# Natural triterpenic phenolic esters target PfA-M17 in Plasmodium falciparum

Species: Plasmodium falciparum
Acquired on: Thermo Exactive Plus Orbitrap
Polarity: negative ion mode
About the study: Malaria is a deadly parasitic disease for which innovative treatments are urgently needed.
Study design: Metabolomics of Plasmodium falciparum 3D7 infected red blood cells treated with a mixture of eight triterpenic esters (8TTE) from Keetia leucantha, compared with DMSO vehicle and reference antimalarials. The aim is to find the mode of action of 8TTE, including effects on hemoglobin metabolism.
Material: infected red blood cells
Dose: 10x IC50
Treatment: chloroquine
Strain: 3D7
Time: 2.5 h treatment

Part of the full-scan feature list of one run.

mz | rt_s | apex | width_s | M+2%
432.312 | 1250 | 1.0e6 | 4 | -
476.319 | 1250 | 8.7e5 | 4 | -
414.286 | 1250 | 8.7e5 | 13 | -
251.249 | 1250 | 5.1e5 | 4 | -
793.605 | 1250 | 4.6e5 | 4 | -
397.226 | 1250 | 4.4e5 | 4 | -
359.255 | 1251 | 4.1e6 | 6 | -
481.328 | 1251 | 2.7e6 | 5 | -
455.349 | 1251 | 1.3e6 | 14 | -
392.244 | 1251 | 1.2e6 | 5 | -
457.283 | 1251 | 6.9e5 | 7 | 33
337.286 | 1252 | 1.7e6 | 12 | -
445.307 | 1252 | 1.7e6 | 5 | -
458.315 | 1252 | 6.0e5 | 9 | -
740.590 | 1252 | 5.2e5 | 5 | -
469.328 | 1252 | 1.6e6 | 15 | -
456.344 | 1252 | 7.1e5 | 6 | -
596.573 | 1252 | 5.2e5 | 6 | -
412.270 | 1253 | 3.9e6 | 5 | -
404.268 | 1253 | 1.4e6 | 5 | 31
656.521 | 1253 | 5.8e5 | 5 | -
451.317 | 1253 | 1.5e6 | 25 | -
653.521 | 1253 | 1.3e6 | 5 | -
470.367 | 1253 | 6.3e5 | 7 | -
438.333 | 1253 | 4.3e5 | 7 | -
346.240 | 1254 | 3.2e6 | 5 | 7
407.327 | 1254 | 2.4e6 | 8 | -
390.247 | 1254 | 2.4e6 | 5 | -
389.251 | 1254 | 1.2e6 | 5 | -
569.453 | 1254 | 7.4e5 | 4 | -
453.333 | 1255 | 3.1e6 | 7 | -
482.359 | 1255 | 8.0e5 | 10 | -
447.307 | 1255 | 1.4e6 | 6 | -
692.557 | 1255 | 9.1e5 | 5 | -
342.264 | 1256 | 2.5e6 | 6 | -
429.332 | 1256 | 2.5e6 | 6 | 23
324.254 | 1256 | 6.9e5 | 8 | -
443.304 | 1257 | 2.4e6 | 7 | 28
269.223 | 1257 | 1.2e6 | 5 | -
818.590 | 1257 | 3.1e6 | 85 | -
430.280 | 1257 | 3.1e6 | 5 | -
716.523 | 1257 | 2.3e6 | 74 | -
443.385 | 1257 | 2.1e6 | 5 | -
373.270 | 1257 | 7.7e5 | 6 | -
327.265 | 1257 | 4.5e5 | 17 | -
691.573 | 1258 | 6.6e5 | 4 | -
363.242 | 1258 | 6.6e5 | 6 | -
568.469 | 1258 | 6.1e5 | 8 | -
250.144 | 1258 | 4.6e5 | 5 | -
336.254 | 1259 | 1.4e6 | 5 | -
435.286 | 1259 | 1.2e6 | 5 | 50
417.289 | 1259 | 6.3e5 | 8 | -
459.335 | 1259 | 5.5e5 | 4 | -
305.212 | 1259 | 4.9e5 | 7 | -
330.220 | 1259 | 4.6e5 | 6 | -
871.689 | 1259 | 4.4e5 | 48 | -
483.380 | 1259 | 1.6e6 | 5 | -
319.215 | 1259 | 1.2e6 | 5 | 32
369.312 | 1259 | 6.8e5 | 7 | -
461.323 | 1259 | 6.7e5 | 8 | 23
262.181 | 1259 | 6.2e5 | 6 | -
567.485 | 1260 | 3.2e6 | 4 | 6
389.263 | 1260 | 1.6e6 | 5 | -
376.262 | 1260 | 1.3e6 | 5 | -
624.531 | 1260 | 8.1e5 | 4 | -
388.267 | 1260 | 7.7e5 | 5 | -
510.390 | 1260 | 5.5e5 | 6 | -
343.260 | 1260 | 2.2e6 | 6 | -
344.259 | 1260 | 1.2e6 | 5 | 87
578.489 | 1260 | 7.0e5 | 5 | -
334.238 | 1261 | 3.2e6 | 6 | -
499.375 | 1261 | 8.3e5 | 8 | -
390.289 | 1261 | 6.2e5 | 5 | -
283.230 | 1261 | 5.4e5 | 5 | -
475.330 | 1261 | 6.2e5 | 5 | -
493.364 | 1261 | 6.1e5 | 29 | -
414.333 | 1262 | 5.4e5 | 7 | -
625.526 | 1262 | 1.7e6 | 4 | -
325.184 | 1262 | 1.4e6 | 8 | -
512.442 | 1262 | 6.0e5 | 16 | -
368.328 | 1264 | 9.8e5 | 5 | -
568.432 | 1264 | 1.2e6 | 6 | -
404.304 | 1264 | 7.6e5 | 7 | -
496.375 | 1264 | 6.8e5 | 8 | -
397.343 | 1264 | 5.8e5 | 6 | -
441.288 | 1264 | 4.5e5 | 8 | -
465.333 | 1265 | 3.9e6 | 6 | 4
343.296 | 1265 | 1.3e6 | 5 | -
317.250 | 1265 | 6.1e5 | 8 | -
431.312 | 1265 | 5.4e5 | 12 | -
597.520 | 1265 | 4.8e5 | 5 | -
472.330 | 1265 | 4.7e5 | 7 | -
399.359 | 1265 | 1.8e6 | 8 | -
378.337 | 1265 | 8.9e5 | 7 | -
612.495 | 1265 | 4.6e5 | 4 | -
414.314 | 1265 | 4.3e5 | 7 | -
471.379 | 1266 | 1.4e6 | 8 | -
377.280 | 1266 | 8.8e5 | 7 | -
373.262 | 1266 | 2.1e6 | 6 | -
337.286 | 1267 | 2.2e6 | 7 | -
